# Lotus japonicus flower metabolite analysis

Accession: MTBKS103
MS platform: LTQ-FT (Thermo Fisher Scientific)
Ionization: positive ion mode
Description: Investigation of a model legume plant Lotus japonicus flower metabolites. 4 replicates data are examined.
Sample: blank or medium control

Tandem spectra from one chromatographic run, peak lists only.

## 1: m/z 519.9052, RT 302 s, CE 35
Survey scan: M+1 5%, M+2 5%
281.0477	100
282.0948	17
283.0761	5
298.7088	17
473.0725	4
474.8672	2
478.6929	8
497.0331	2
498.1968	3
499.1478	2
501.1034	5
502.8102	51
503.9838	22
505.0597	3

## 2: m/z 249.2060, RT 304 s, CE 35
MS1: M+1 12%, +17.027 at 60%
101.1000	6
115.0369	36
116.9941	15
132.9520	2
173.0323	100
174.1472	3
175.0500	7
231.0056	6

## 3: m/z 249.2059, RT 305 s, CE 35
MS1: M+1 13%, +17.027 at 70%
101.0493	6
115.0488	31
116.9211	12
173.0059	100
175.1549	5
231.0110	7

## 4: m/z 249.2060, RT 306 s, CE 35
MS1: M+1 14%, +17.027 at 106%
101.0229	5
114.9827	30
116.9969	11
173.0331	100
174.2270	4
175.0970	5
231.0439	6

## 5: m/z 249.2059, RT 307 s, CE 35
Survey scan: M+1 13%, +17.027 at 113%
101.0508	4
115.0772	31
117.0816	10
173.0457	100
174.1516	4
175.1141	6
230.9954	4

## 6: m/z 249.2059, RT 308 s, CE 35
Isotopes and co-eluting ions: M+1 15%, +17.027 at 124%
101.0536	6
114.9599	34
117.0272	13
172.9877	100
174.0298	4
175.0405	7
231.0287	5

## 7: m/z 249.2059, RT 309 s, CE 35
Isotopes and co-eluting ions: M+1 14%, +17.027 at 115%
100.9404	7
114.9931	33
117.1395	14
172.9731	100
174.0927	5
174.9844	6
231.1663	5

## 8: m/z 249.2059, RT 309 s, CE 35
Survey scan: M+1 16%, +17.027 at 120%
101.0636	6
114.9797	31
117.1461	11
173.0145	100
175.0304	5
230.9258	5

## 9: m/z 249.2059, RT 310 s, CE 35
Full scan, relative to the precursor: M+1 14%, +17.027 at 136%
101.0724	5
115.0039	36
117.0763	14
173.0105	100
173.9780	5
174.9709	7
231.0156	6

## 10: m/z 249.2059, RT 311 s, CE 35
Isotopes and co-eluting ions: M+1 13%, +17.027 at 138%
100.9478	7
114.9356	38
117.0252	12
172.9950	100
174.0126	5
175.0764	7
231.0354	5

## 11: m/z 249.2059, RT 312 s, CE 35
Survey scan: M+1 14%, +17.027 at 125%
101.0886	7
114.9910	32
116.9742	13
133.0263	2
173.0274	100
175.0199	7
231.0167	6

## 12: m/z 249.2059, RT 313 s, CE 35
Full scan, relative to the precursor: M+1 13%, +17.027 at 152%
100.9135	5
114.9554	34
117.0473	10
172.9986	100
174.0104	4
175.0672	7
231.0886	6

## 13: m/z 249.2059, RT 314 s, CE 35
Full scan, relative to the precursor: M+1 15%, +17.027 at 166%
101.0348	5
114.9812	33
117.1092	12
173.0481	100
174.0639	5
175.1498	5
230.9502	5

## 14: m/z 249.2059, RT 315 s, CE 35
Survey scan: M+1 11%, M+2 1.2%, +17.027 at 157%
101.0472	7
114.9820	31
117.1263	12
172.9920	100
174.1842	5
175.1667	5
231.0637	7

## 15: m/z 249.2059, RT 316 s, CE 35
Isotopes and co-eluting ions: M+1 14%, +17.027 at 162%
100.9553	5
114.9807	33
173.0063	100
174.0030	4
175.0468	6
231.1693	4

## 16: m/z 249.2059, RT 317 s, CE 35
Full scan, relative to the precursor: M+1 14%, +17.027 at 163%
101.0339	6
115.0584	35
117.0129	11
172.9896	100
174.1646	5
175.0987	5
231.0654	5

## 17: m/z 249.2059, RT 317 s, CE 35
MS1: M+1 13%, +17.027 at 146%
101.0426	5
114.9856	33
117.1120	12
172.9529	100
174.0849	5
175.0653	6
230.9885	5

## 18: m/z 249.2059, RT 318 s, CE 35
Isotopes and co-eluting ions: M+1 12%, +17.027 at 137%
101.0675	8
114.9497	36
116.9362	11
173.0071	100
173.9475	5
174.9428	7
230.9042	6

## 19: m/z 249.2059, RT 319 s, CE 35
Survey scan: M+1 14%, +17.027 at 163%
101.0988	5
114.9906	38
116.9048	14
172.9851	100
174.0678	4
175.0572	6
231.1884	6

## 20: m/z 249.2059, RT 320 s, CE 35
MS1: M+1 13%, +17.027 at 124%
101.0733	4
114.9518	35
116.9693	13
173.0102	100
174.0782	5
175.0647	6
231.1253	4

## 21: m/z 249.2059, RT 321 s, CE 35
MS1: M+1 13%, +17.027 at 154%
101.0461	7
114.9736	36
117.0946	12
172.9766	100
174.0349	5
175.0317	7
231.0870	6

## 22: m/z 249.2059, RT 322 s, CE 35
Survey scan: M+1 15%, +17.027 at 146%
101.0181	5
114.9410	32
116.1265	2
117.0175	10
172.9817	100
173.9864	4
175.0393	6
230.8907	5

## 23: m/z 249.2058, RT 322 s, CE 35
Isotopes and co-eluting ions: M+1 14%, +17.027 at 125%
101.0193	7
115.0362	34
116.9949	10
173.0037	100
174.0080	5
175.0805	7
231.0337	5

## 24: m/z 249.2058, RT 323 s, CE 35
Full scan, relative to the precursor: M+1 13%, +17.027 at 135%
100.9326	6
114.9444	33
116.1317	2
116.9809	12
172.9998	100
173.9390	5
175.0437	9
231.0786	5

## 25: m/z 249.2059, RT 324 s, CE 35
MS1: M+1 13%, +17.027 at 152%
100.9800	7
114.9998	33
117.0130	10
173.0428	100
174.1591	5
175.1044	6
231.0401	7

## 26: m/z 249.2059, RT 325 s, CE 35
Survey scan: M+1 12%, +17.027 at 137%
100.9101	7
114.9266	32
117.0637	12
172.9854	100
174.0383	4
175.0213	7
231.1321	5

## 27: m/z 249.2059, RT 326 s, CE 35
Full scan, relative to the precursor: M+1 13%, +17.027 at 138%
100.9305	6
114.9792	34
116.8835	13
172.9909	100
173.9540	5
174.9706	6
231.0802	4

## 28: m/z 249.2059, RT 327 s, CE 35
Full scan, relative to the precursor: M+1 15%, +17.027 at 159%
101.0092	5
114.9704	34
117.0267	14
173.0494	100
174.1249	4
175.0110	7
230.9510	6

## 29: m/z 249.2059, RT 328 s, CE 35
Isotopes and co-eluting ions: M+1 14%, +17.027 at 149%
101.0904	6
114.9489	35
116.9988	13
172.9423	100
173.9994	4
174.9928	8
230.9479	6

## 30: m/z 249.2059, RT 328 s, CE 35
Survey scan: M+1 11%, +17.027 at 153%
100.9521	6
115.0121	33
116.9826	12
172.9765	100
174.1457	7
175.1333	6
231.1262	6
